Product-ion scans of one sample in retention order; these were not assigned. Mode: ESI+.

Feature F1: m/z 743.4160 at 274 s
{"peaks": [[87.043, 0.11], [89.058, 0.46], [131.067, 0.09], [133.083, 1.00], [137.056, 0.08], [155.067, 0.08], [175.092, 0.08], [177.108, 0.43], [199.092, 0.08], [221.132, 0.09], [243.116, 0.08], [283.170, 0.11], [287.143, 0.07], [327.193, 0.11], [331.168, 0.08], [437.226, 0.08], [525.280, 0.09], [740.377, 0.12]]}

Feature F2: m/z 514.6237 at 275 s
{"peaks": [[87.042, 0.13], [89.058, 0.55], [99.042, 0.07], [111.041, 0.14], [113.057, 0.09], [133.083, 1.00], [137.056, 0.14], [155.067, 0.17], [177.107, 0.25], [199.091, 0.07], [239.144, 0.09], [261.122, 0.09], [305.149, 0.12], [349.171, 0.17], [393.202, 0.24], [437.227, 0.21], [481.251, 0.35], [482.252, 0.09]]}

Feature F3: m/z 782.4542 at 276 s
{"peaks": [[87.042, 0.09], [89.058, 0.43], [133.083, 1.00], [175.091, 0.08], [177.108, 0.43], [221.132, 0.09], [239.143, 0.09], [283.168, 0.09], [287.142, 0.10], [327.193, 0.11], [331.167, 0.09], [349.176, 0.09], [371.216, 0.09], [393.200, 0.10], [437.227, 0.13], [481.251, 0.13], [525.275, 0.12], [569.297, 0.10]]}

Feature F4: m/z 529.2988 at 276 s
{"peaks": [[87.042, 0.18], [89.058, 0.52], [111.041, 0.09], [113.057, 0.09], [131.068, 0.10], [133.083, 1.00], [137.056, 0.12], [155.066, 0.13], [177.108, 0.33], [239.142, 0.10], [305.150, 0.12], [349.174, 0.15], [393.202, 0.24], [437.224, 0.37], [481.248, 0.32], [482.251, 0.10], [525.274, 0.29], [526.277, 0.09]]}

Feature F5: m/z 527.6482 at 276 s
{"peaks": [[87.043, 0.18], [89.058, 0.79], [91.044, 0.08], [95.046, 0.08], [99.041, 0.09], [111.042, 0.12], [113.057, 0.15], [131.068, 0.07], [133.082, 1.00], [134.086, 0.08], [137.057, 0.12], [155.067, 0.13], [177.108, 0.32], [349.174, 0.07], [393.201, 0.14], [437.227, 0.15], [481.249, 0.16], [525.273, 0.16]]}

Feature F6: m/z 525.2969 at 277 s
{"peaks": [[87.042, 0.27], [89.058, 0.70], [91.045, 0.08], [95.047, 0.07], [102.066, 0.05], [111.042, 0.13], [113.056, 0.11], [131.067, 0.06], [133.083, 1.00], [134.087, 0.08], [137.056, 0.15], [151.094, 0.05], [155.067, 0.14], [177.107, 0.26], [195.118, 0.06], [239.145, 0.05], [437.219, 0.05], [481.254, 0.06]]}

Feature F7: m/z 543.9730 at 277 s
{"peaks": [[87.042, 0.14], [89.058, 0.69], [111.041, 0.10], [113.057, 0.07], [133.083, 1.00], [137.056, 0.11], [155.066, 0.14], [177.108, 0.36], [243.116, 0.08], [261.124, 0.08], [305.148, 0.14], [349.174, 0.12], [393.200, 0.25], [437.226, 0.32], [438.225, 0.09], [481.250, 0.34], [482.254, 0.08], [525.275, 0.27]]}

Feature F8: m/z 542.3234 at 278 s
{"peaks": [[87.043, 0.15], [89.058, 0.62], [111.041, 0.12], [113.057, 0.11], [131.066, 0.06], [133.082, 1.00], [134.086, 0.08], [137.056, 0.09], [155.067, 0.14], [177.108, 0.29], [243.115, 0.07], [283.168, 0.07], [305.149, 0.09], [349.174, 0.11], [393.200, 0.19], [437.226, 0.12], [481.249, 0.19], [525.276, 0.19]]}

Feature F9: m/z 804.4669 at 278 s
{"peaks": [[87.043, 0.10], [89.058, 0.28], [133.082, 1.00], [134.085, 0.08], [145.046, 0.47], [163.056, 0.32], [175.092, 0.10], [177.108, 0.43], [221.134, 0.08], [283.167, 0.09], [319.219, 0.39], [325.105, 0.20], [327.192, 0.08], [393.198, 0.08], [437.227, 0.08], [481.251, 0.10], [525.274, 0.08], [569.300, 0.09]]}

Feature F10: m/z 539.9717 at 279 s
{"peaks": [[87.042, 0.20], [89.058, 0.82], [91.045, 0.06], [95.046, 0.08], [99.044, 0.06], [111.041, 0.08], [113.056, 0.09], [124.076, 0.06], [131.068, 0.06], [133.082, 1.00], [134.085, 0.07], [137.058, 0.17], [155.066, 0.10], [177.108, 0.28], [221.135, 0.07], [437.221, 0.07], [481.254, 0.10], [525.276, 0.08]]}

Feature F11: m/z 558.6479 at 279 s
{"peaks": [[87.042, 0.14], [89.058, 0.58], [111.042, 0.11], [133.083, 1.00], [137.055, 0.12], [155.065, 0.11], [175.092, 0.10], [177.107, 0.35], [221.133, 0.07], [239.142, 0.08], [261.124, 0.07], [305.151, 0.07], [327.195, 0.09], [349.174, 0.15], [393.201, 0.17], [437.226, 0.25], [481.251, 0.32], [525.275, 0.27]]}

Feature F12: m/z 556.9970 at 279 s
{"peaks": [[87.042, 0.14], [89.058, 0.65], [91.044, 0.06], [111.041, 0.11], [113.057, 0.08], [131.067, 0.06], [133.082, 1.00], [137.056, 0.11], [155.066, 0.14], [177.108, 0.27], [221.133, 0.06], [239.142, 0.07], [349.174, 0.09], [393.199, 0.13], [437.225, 0.14], [481.248, 0.16], [525.276, 0.18], [526.277, 0.06]]}

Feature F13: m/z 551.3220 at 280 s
{"peaks": [[87.042, 0.12], [89.058, 0.48], [95.048, 0.09], [99.042, 0.13], [111.041, 0.10], [113.058, 0.09], [131.068, 0.09], [133.082, 1.00], [134.086, 0.08], [137.055, 0.17], [155.067, 0.13], [157.085, 0.09], [177.108, 0.22], [199.091, 0.07], [393.203, 0.08], [437.230, 0.09], [481.248, 0.16], [525.280, 0.09]]}

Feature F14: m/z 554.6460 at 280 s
{"peaks": [[87.042, 0.21], [89.058, 0.75], [91.044, 0.08], [111.043, 0.07], [113.058, 0.08], [124.077, 0.06], [131.068, 0.06], [133.082, 1.00], [134.086, 0.10], [137.056, 0.14], [155.067, 0.08], [177.107, 0.29], [239.141, 0.05], [283.170, 0.06], [393.198, 0.05], [437.224, 0.07], [481.248, 0.07], [525.273, 0.10]]}

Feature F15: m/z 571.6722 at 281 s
{"peaks": [[87.042, 0.16], [89.057, 0.55], [111.040, 0.10], [113.057, 0.08], [131.066, 0.08], [133.082, 1.00], [137.055, 0.09], [155.066, 0.12], [177.107, 0.37], [221.133, 0.07], [283.169, 0.07], [305.150, 0.08], [349.173, 0.09], [393.202, 0.09], [437.226, 0.17], [481.249, 0.20], [525.275, 0.20], [569.301, 0.15]]}

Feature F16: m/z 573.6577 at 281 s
{"peaks": [[87.043, 0.10], [89.058, 0.62], [111.041, 0.08], [113.057, 0.08], [131.066, 0.10], [133.082, 1.00], [137.055, 0.08], [155.064, 0.08], [175.091, 0.07], [177.108, 0.36], [239.142, 0.07], [305.148, 0.08], [349.172, 0.12], [393.196, 0.15], [437.224, 0.20], [481.247, 0.23], [525.272, 0.23], [569.299, 0.14]]}

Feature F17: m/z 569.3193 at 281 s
{"peaks": [[87.041, 0.11], [89.058, 0.67], [111.042, 0.06], [113.057, 0.09], [131.065, 0.07], [133.082, 1.00], [134.086, 0.07], [137.055, 0.12], [155.066, 0.10], [177.107, 0.31], [199.093, 0.07], [239.141, 0.05], [283.167, 0.08], [287.140, 0.06], [393.200, 0.05], [437.223, 0.07], [481.249, 0.10], [525.272, 0.09]]}

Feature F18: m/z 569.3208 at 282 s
{"peaks": [[87.043, 0.18], [89.058, 0.84], [91.045, 0.07], [102.066, 0.06], [111.039, 0.06], [113.056, 0.06], [131.068, 0.08], [133.083, 1.00], [137.055, 0.18], [151.094, 0.07], [155.067, 0.17], [177.108, 0.18], [239.142, 0.05], [371.215, 0.06], [393.203, 0.07], [437.222, 0.05], [481.249, 0.09], [525.273, 0.09]]}

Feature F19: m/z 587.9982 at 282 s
{"peaks": [[87.042, 0.15], [89.058, 0.71], [99.041, 0.07], [113.057, 0.10], [133.082, 1.00], [134.087, 0.12], [137.057, 0.10], [177.107, 0.42], [221.131, 0.07], [305.148, 0.09], [327.192, 0.07], [349.174, 0.08], [393.197, 0.12], [437.224, 0.21], [481.247, 0.23], [525.274, 0.24], [569.295, 0.21], [570.303, 0.07]]}

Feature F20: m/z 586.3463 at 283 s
{"peaks": [[87.042, 0.18], [89.058, 0.69], [113.056, 0.09], [131.066, 0.08], [133.082, 1.00], [134.086, 0.08], [137.056, 0.13], [155.066, 0.12], [177.107, 0.36], [221.133, 0.07], [349.174, 0.10], [422.161, 0.07], [437.223, 0.10], [481.252, 0.15], [503.183, 0.17], [525.276, 0.14], [569.296, 0.13], [584.209, 0.09]]}

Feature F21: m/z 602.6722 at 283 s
{"peaks": [[87.042, 0.15], [89.058, 0.63], [113.058, 0.07], [133.082, 1.00], [137.055, 0.07], [144.073, 0.08], [155.066, 0.08], [177.107, 0.42], [221.134, 0.07], [261.124, 0.07], [283.169, 0.08], [349.172, 0.11], [371.217, 0.08], [393.198, 0.13], [437.223, 0.20], [481.249, 0.27], [525.271, 0.32], [569.301, 0.21]]}

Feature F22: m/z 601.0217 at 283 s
{"peaks": [[87.041, 0.15], [89.057, 0.56], [111.041, 0.08], [133.082, 1.00], [134.086, 0.10], [137.056, 0.06], [155.065, 0.06], [177.107, 0.36], [199.090, 0.07], [221.133, 0.08], [283.168, 0.07], [349.173, 0.10], [393.199, 0.15], [437.224, 0.14], [481.246, 0.22], [525.276, 0.24], [526.279, 0.07], [569.298, 0.19]]}

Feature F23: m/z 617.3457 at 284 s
{"peaks": [[87.042, 0.17], [89.058, 0.66], [133.082, 1.00], [155.065, 0.10], [177.106, 0.43], [393.199, 0.19], [393.964, 0.11], [415.963, 0.11], [437.229, 0.16], [455.974, 0.11], [475.981, 0.15], [477.978, 0.26], [481.248, 0.22], [525.274, 0.31], [539.993, 0.62], [558.001, 0.22], [569.299, 0.24], [613.321, 0.14]]}

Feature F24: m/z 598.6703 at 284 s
{"peaks": [[87.042, 0.16], [89.058, 0.57], [91.045, 0.07], [111.040, 0.08], [113.057, 0.10], [131.068, 0.07], [133.082, 1.00], [134.086, 0.09], [137.055, 0.10], [155.065, 0.08], [177.107, 0.37], [199.091, 0.05], [221.131, 0.06], [393.201, 0.07], [437.224, 0.06], [481.247, 0.14], [525.273, 0.11], [569.293, 0.10]]}

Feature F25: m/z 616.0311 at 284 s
{"peaks": [[87.042, 0.08], [89.058, 0.50], [131.066, 0.12], [133.082, 1.00], [134.086, 0.08], [155.069, 0.06], [177.108, 0.30], [221.132, 0.08], [283.164, 0.07], [349.171, 0.06], [393.201, 0.13], [437.224, 0.15], [481.247, 0.26], [525.274, 0.23], [526.275, 0.08], [569.299, 0.21], [570.301, 0.07], [613.322, 0.16]]}

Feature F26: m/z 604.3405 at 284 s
{"peaks": [[87.042, 0.13], [89.058, 0.58], [91.044, 0.08], [113.057, 0.10], [133.082, 1.00], [134.086, 0.08], [137.054, 0.09], [177.107, 0.49], [221.130, 0.08], [283.165, 0.14], [305.149, 0.08], [349.172, 0.12], [393.199, 0.17], [437.225, 0.19], [481.246, 0.29], [525.270, 0.27], [569.294, 0.18], [570.292, 0.08]]}

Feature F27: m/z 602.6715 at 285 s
{"peaks": [[87.043, 0.26], [89.057, 0.77], [113.059, 0.11], [131.068, 0.10], [133.083, 1.00], [134.088, 0.09], [137.057, 0.08], [155.069, 0.11], [177.108, 0.35], [239.140, 0.16], [305.148, 0.08], [327.190, 0.15], [349.178, 0.10], [393.201, 0.10], [437.228, 0.12], [481.248, 0.17], [525.277, 0.21], [569.294, 0.25]]}

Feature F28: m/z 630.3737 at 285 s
{"peaks": [[87.042, 0.19], [89.058, 0.62], [131.066, 0.10], [133.083, 1.00], [137.055, 0.08], [155.066, 0.08], [177.108, 0.41], [221.131, 0.09], [261.128, 0.08], [305.149, 0.09], [349.174, 0.11], [393.200, 0.13], [422.160, 0.08], [437.223, 0.18], [481.251, 0.22], [525.279, 0.16], [569.300, 0.28], [613.327, 0.18]]}

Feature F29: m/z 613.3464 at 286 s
{"peaks": [[87.043, 0.15], [89.057, 0.51], [95.047, 0.07], [99.043, 0.07], [111.042, 0.08], [133.082, 1.00], [134.085, 0.07], [137.057, 0.08], [155.067, 0.08], [177.108, 0.32], [221.130, 0.10], [239.140, 0.07], [349.175, 0.10], [393.203, 0.06], [437.228, 0.11], [481.249, 0.12], [525.276, 0.09], [569.301, 0.08]]}

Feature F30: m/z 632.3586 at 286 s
{"peaks": [[89.058, 0.46], [113.057, 0.09], [131.067, 0.09], [133.082, 1.00], [144.074, 0.09], [155.067, 0.16], [177.108, 0.42], [221.132, 0.08], [239.144, 0.10], [305.149, 0.09], [349.172, 0.10], [371.216, 0.10], [393.201, 0.11], [481.244, 0.20], [525.275, 0.23], [569.302, 0.17], [570.306, 0.10], [613.324, 0.09]]}

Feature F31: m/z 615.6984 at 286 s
{"peaks": [[87.042, 0.12], [89.058, 0.62], [99.038, 0.07], [133.083, 1.00], [134.087, 0.06], [137.055, 0.08], [177.109, 0.31], [221.133, 0.06], [283.166, 0.09], [305.145, 0.09], [349.170, 0.06], [393.198, 0.11], [437.223, 0.09], [481.252, 0.20], [525.279, 0.13], [526.276, 0.06], [569.299, 0.22], [613.323, 0.12]]}

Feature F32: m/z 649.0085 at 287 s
{"peaks": [[85.027, 0.12], [97.026, 0.04], [127.036, 0.21], [145.046, 1.00], [146.049, 0.08], [163.057, 0.51], [164.060, 0.04], [325.106, 0.17]]}

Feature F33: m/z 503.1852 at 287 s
{"peaks": [[85.028, 0.10], [145.046, 0.10], [200.039, 0.10], [219.012, 0.13], [237.022, 0.13], [243.013, 0.14], [261.023, 0.17], [263.053, 0.27], [272.059, 0.35], [279.032, 0.29], [321.042, 0.09], [399.159, 0.23], [399.661, 0.11], [422.161, 1.00], [422.662, 0.52], [423.163, 0.11], [435.196, 0.13], [503.180, 0.14]]}

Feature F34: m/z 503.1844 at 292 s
{"peaks": [[121.098, 0.11], [133.099, 0.19], [147.114, 0.12], [191.034, 0.12], [219.014, 0.23], [237.021, 0.14], [261.024, 0.15], [263.054, 0.25], [272.057, 0.22], [279.033, 0.41], [375.175, 0.10], [399.165, 0.19], [417.187, 0.15], [422.161, 1.00], [422.662, 0.37], [423.156, 0.18], [435.200, 0.12], [503.180, 0.15]]}

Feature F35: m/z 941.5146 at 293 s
{"peaks": [[136.073, 0.55], [145.045, 0.24], [163.056, 0.23], [181.093, 0.33], [197.124, 0.20], [231.166, 0.20], [292.122, 1.00], [295.096, 0.18], [319.220, 0.33], [325.106, 0.22], [421.162, 0.74], [422.165, 0.17], [441.297, 0.30], [730.362, 0.21], [730.936, 0.20], [731.438, 0.18], [825.935, 0.19], [941.513, 0.87]]}

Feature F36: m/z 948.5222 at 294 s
{"peaks": [[101.068, 0.27], [136.073, 0.39], [145.046, 0.38], [163.057, 0.34], [169.130, 0.23], [249.154, 0.36], [258.103, 0.57], [277.149, 0.36], [295.095, 0.34], [319.220, 0.67], [325.107, 0.32], [342.231, 0.44], [405.204, 0.72], [421.163, 0.27], [534.243, 0.62], [681.404, 0.28], [843.437, 0.25], [948.525, 1.00]]}

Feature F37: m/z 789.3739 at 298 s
{"peaks": [[85.027, 0.22], [127.035, 0.09], [129.052, 0.73], [130.054, 0.07], [136.072, 0.06], [145.046, 0.28], [147.062, 1.00], [163.056, 0.09], [255.080, 0.11], [273.089, 0.14], [309.110, 0.26], [319.222, 0.40], [320.225, 0.09], [385.226, 0.07], [429.252, 0.10], [447.264, 0.09], [465.274, 0.30], [466.276, 0.07]]}

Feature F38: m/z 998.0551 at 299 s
{"peaks": [[101.069, 0.21], [136.073, 0.18], [249.154, 0.37], [258.103, 0.43], [277.148, 0.21], [292.126, 0.15], [405.205, 0.65], [406.207, 0.16], [421.164, 0.20], [441.298, 0.38], [534.245, 0.64], [535.248, 0.17], [730.933, 0.19], [731.439, 0.15], [843.438, 0.23], [882.476, 0.19], [882.978, 0.19], [998.054, 1.00]]}

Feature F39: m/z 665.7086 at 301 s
{"peaks": [[70.064, 0.06], [86.095, 0.06], [132.098, 0.07], [136.073, 0.14], [183.146, 0.12], [184.069, 0.17], [199.175, 0.07], [227.173, 0.06], [249.153, 0.05], [292.126, 0.12], [622.016, 1.00], [623.014, 0.16], [626.381, 0.05], [654.352, 0.05]]}

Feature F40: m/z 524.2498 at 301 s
{"peaks": [[109.099, 0.24], [155.104, 0.21], [173.112, 0.16], [198.144, 0.07], [229.141, 0.11], [309.104, 0.04], [352.149, 0.04], [383.235, 1.00], [384.239, 0.29], [385.234, 0.05]]}

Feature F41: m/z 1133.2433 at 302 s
{"peaks": [[136.072, 0.74], [258.102, 0.39], [261.118, 0.42], [568.316, 0.43], [649.308, 0.87], [649.807, 0.48], [734.362, 0.52], [734.860, 0.40], [769.412, 0.43], [779.379, 0.44], [807.887, 0.42], [808.394, 0.48], [826.442, 1.00], [864.433, 0.52], [864.935, 0.42], [939.521, 0.40], [1131.045, 0.45], [1131.556, 0.51]]}

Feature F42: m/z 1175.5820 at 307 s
{"peaks": [[86.095, 0.09], [120.078, 0.15], [136.073, 0.14], [169.129, 0.10], [203.099, 0.15], [216.095, 0.09], [231.092, 0.24], [244.125, 0.25], [296.191, 0.07], [341.175, 1.00], [342.177, 0.19], [342.232, 0.09], [488.241, 0.07], [533.207, 0.09], [673.321, 0.12], [681.404, 0.19], [681.906, 0.13], [1052.598, 0.17]]}

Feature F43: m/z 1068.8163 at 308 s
{"peaks": [[86.097, 0.13], [101.069, 0.11], [120.078, 0.27], [136.073, 0.29], [169.130, 0.15], [173.124, 0.21], [197.124, 0.14], [201.120, 0.13], [217.129, 0.11], [226.113, 0.14], [244.124, 0.31], [245.126, 0.18], [296.192, 0.14], [341.174, 1.00], [342.177, 0.31], [395.221, 0.19], [526.254, 0.15], [939.511, 0.12]]}

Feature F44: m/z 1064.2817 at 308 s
{"peaks": [[120.078, 0.13], [136.072, 0.10], [169.129, 0.06], [173.125, 0.11], [197.123, 0.05], [201.120, 0.07], [244.124, 0.28], [245.126, 0.07], [278.145, 0.05], [284.154, 0.06], [296.154, 0.07], [302.163, 0.06], [341.175, 1.00], [342.177, 0.21], [395.220, 0.07], [488.240, 0.05], [526.254, 0.06], [527.266, 0.06]]}

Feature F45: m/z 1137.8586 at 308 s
{"peaks": [[120.078, 0.68], [136.072, 0.75], [169.130, 0.49], [183.145, 0.34], [197.123, 0.33], [258.103, 0.27], [292.124, 0.39], [311.195, 0.24], [321.173, 0.25], [339.185, 0.30], [342.232, 0.45], [421.160, 0.32], [681.404, 1.00], [681.906, 0.73], [682.406, 0.28], [995.592, 0.34], [1052.600, 0.77], [1053.599, 0.47]]}

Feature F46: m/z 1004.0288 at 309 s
{"peaks": [[86.095, 0.30], [120.078, 0.51], [129.101, 0.26], [136.073, 1.00], [169.133, 0.38], [183.145, 0.25], [197.122, 0.39], [211.139, 0.23], [226.115, 0.35], [231.165, 0.28], [245.123, 0.34], [292.121, 0.29], [296.160, 0.28], [296.192, 0.28], [326.164, 0.24], [340.154, 0.30], [395.218, 0.24], [583.315, 0.22]]}

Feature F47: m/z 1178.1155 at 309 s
{"peaks": [[120.077, 0.19], [136.073, 0.18], [169.129, 0.14], [197.127, 0.17], [216.097, 0.10], [231.093, 0.10], [244.123, 0.16], [278.145, 0.10], [296.192, 0.14], [341.175, 1.00], [342.178, 0.15], [342.228, 0.10], [395.221, 0.11], [583.310, 0.13], [638.334, 0.10], [681.902, 0.16], [1032.594, 0.09], [1052.612, 0.11]]}

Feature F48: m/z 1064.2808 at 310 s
{"peaks": [[120.078, 0.25], [136.072, 0.17], [169.130, 0.10], [173.125, 0.12], [197.123, 0.10], [201.119, 0.09], [217.128, 0.09], [226.114, 0.10], [244.124, 0.29], [245.125, 0.12], [296.154, 0.10], [296.188, 0.09], [302.165, 0.08], [341.174, 1.00], [342.175, 0.27], [395.220, 0.10], [526.256, 0.12], [673.327, 0.09]]}

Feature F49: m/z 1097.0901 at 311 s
{"peaks": [[86.095, 0.32], [120.077, 1.00], [136.072, 0.94], [169.130, 0.63], [173.126, 0.35], [183.145, 0.37], [197.124, 0.78], [217.128, 0.39], [226.115, 0.49], [245.122, 0.33], [292.122, 0.37], [310.205, 0.44], [367.225, 0.43], [395.219, 0.36], [526.261, 0.34], [583.311, 0.34], [621.777, 0.31], [681.402, 0.36]]}

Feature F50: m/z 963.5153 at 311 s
{"peaks": [[86.095, 0.42], [120.078, 1.00], [129.101, 0.24], [136.073, 0.84], [169.129, 0.60], [183.143, 0.23], [197.125, 0.39], [217.128, 0.43], [226.114, 0.31], [231.167, 0.28], [245.123, 0.33], [278.144, 0.28], [292.124, 0.25], [296.155, 0.23], [296.190, 0.29], [340.154, 0.30], [583.310, 0.30], [638.336, 0.23]]}

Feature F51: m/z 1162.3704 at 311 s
{"peaks": [[86.095, 0.48], [120.077, 0.71], [136.072, 1.00], [169.131, 0.68], [197.124, 0.66], [211.140, 0.32], [231.165, 0.42], [292.121, 0.41], [296.188, 0.32], [421.164, 0.31], [441.296, 0.55], [615.859, 0.32], [638.334, 0.38], [730.933, 0.49], [731.436, 0.56], [1094.647, 0.33], [1151.666, 0.46], [1152.667, 0.34]]}

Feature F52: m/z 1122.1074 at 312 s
{"peaks": [[86.095, 0.16], [120.079, 0.35], [136.072, 0.41], [145.046, 0.40], [163.057, 0.37], [169.130, 0.32], [197.123, 0.34], [211.140, 0.16], [217.128, 0.14], [231.164, 0.15], [292.123, 0.14], [319.220, 0.65], [325.105, 1.00], [441.299, 0.18], [487.156, 0.18], [730.931, 0.17], [731.432, 0.16], [1032.584, 0.14]]}

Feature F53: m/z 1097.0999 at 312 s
{"peaks": [[86.093, 0.32], [120.079, 0.91], [136.072, 1.00], [145.046, 0.51], [163.056, 0.35], [169.130, 0.54], [197.124, 0.46], [217.128, 0.41], [278.143, 0.33], [319.220, 0.67], [325.104, 0.78], [395.222, 0.34], [453.230, 0.30], [455.254, 0.35], [583.302, 0.32], [638.335, 0.32], [827.339, 0.32], [1032.588, 0.31]]}

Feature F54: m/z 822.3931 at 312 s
{"peaks": [[85.027, 0.13], [97.026, 0.08], [127.036, 0.21], [145.046, 1.00], [146.050, 0.06], [163.057, 0.74], [164.059, 0.05], [273.216, 0.07], [289.086, 0.06], [319.219, 0.69], [320.223, 0.17], [325.106, 0.43], [326.108, 0.08], [422.161, 0.23], [422.663, 0.10], [481.264, 0.05], [665.231, 0.08], [665.735, 0.05]]}

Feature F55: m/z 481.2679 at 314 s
{"peaks": [[109.099, 0.05], [121.098, 0.04], [135.114, 0.03], [165.123, 0.08], [255.205, 0.18], [273.214, 0.33], [274.219, 0.08], [283.198, 0.09], [301.209, 0.26], [302.216, 0.07], [319.219, 1.00], [320.224, 0.27]]}

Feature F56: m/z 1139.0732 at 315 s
{"peaks": [[86.095, 0.31], [120.078, 0.86], [136.073, 0.63], [169.129, 0.53], [173.125, 0.45], [197.124, 0.50], [201.118, 0.39], [217.129, 0.44], [231.165, 0.32], [296.190, 0.35], [302.164, 0.31], [323.165, 0.43], [367.225, 0.35], [392.184, 0.40], [395.221, 0.44], [410.193, 0.38], [526.260, 0.40], [640.350, 1.00]]}

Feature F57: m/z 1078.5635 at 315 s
{"peaks": [[86.095, 0.43], [120.078, 1.00], [136.072, 0.84], [169.129, 0.55], [197.125, 0.71], [217.130, 0.43], [226.115, 0.38], [245.125, 0.40], [296.154, 0.30], [296.190, 0.28], [326.166, 0.41], [340.155, 0.33], [342.174, 0.37], [395.220, 0.41], [421.161, 0.30], [526.256, 0.30], [583.312, 0.41], [638.332, 0.30]]}

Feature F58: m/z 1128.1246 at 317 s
{"peaks": [[86.096, 0.26], [120.078, 0.58], [136.072, 0.45], [169.130, 0.30], [197.124, 0.26], [211.140, 0.24], [231.164, 0.23], [258.102, 0.20], [261.155, 0.63], [292.123, 0.31], [374.237, 0.57], [421.163, 0.25], [441.298, 0.40], [537.293, 0.23], [665.354, 0.21], [794.389, 0.46], [795.391, 0.20], [1128.127, 1.00]]}

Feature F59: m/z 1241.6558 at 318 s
{"peaks": [[441.297, 0.98], [649.307, 0.64], [730.934, 0.93], [731.437, 0.69], [734.357, 0.77], [807.889, 0.69], [808.392, 0.51], [864.430, 0.81], [864.932, 0.66], [920.973, 0.61], [921.473, 0.66], [1094.653, 0.51], [1131.049, 0.73], [1131.552, 1.00], [1132.050, 0.60], [1151.665, 0.89], [1152.667, 0.52], [1241.656, 0.89]]}

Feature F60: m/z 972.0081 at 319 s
{"peaks": [[70.064, 0.21], [86.095, 0.42], [120.078, 1.00], [136.072, 0.90], [169.129, 0.41], [183.145, 0.27], [187.140, 0.21], [197.124, 0.57], [211.139, 0.19], [217.129, 0.38], [226.112, 0.27], [245.125, 0.24], [258.106, 0.22], [292.124, 0.20], [395.219, 0.21], [455.254, 0.19], [526.257, 0.21], [583.308, 0.20]]}

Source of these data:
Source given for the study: food fermentation metagenome
MS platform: maXis
Preparation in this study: Standard ethanol extraction; C18 reversed-phase UHPLC, Bruker maXis Impact, positive polarity data-dependent LC-MS/MS.
Food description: yogurt sample; oikos; Costco
Dose: 14 uL injection
Method: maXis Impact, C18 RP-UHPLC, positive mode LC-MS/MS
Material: Yogurt_plain_NS_as_to_type_of_milk
Extract: ethanol
Study: GFOP - Food - Plate4 fermented
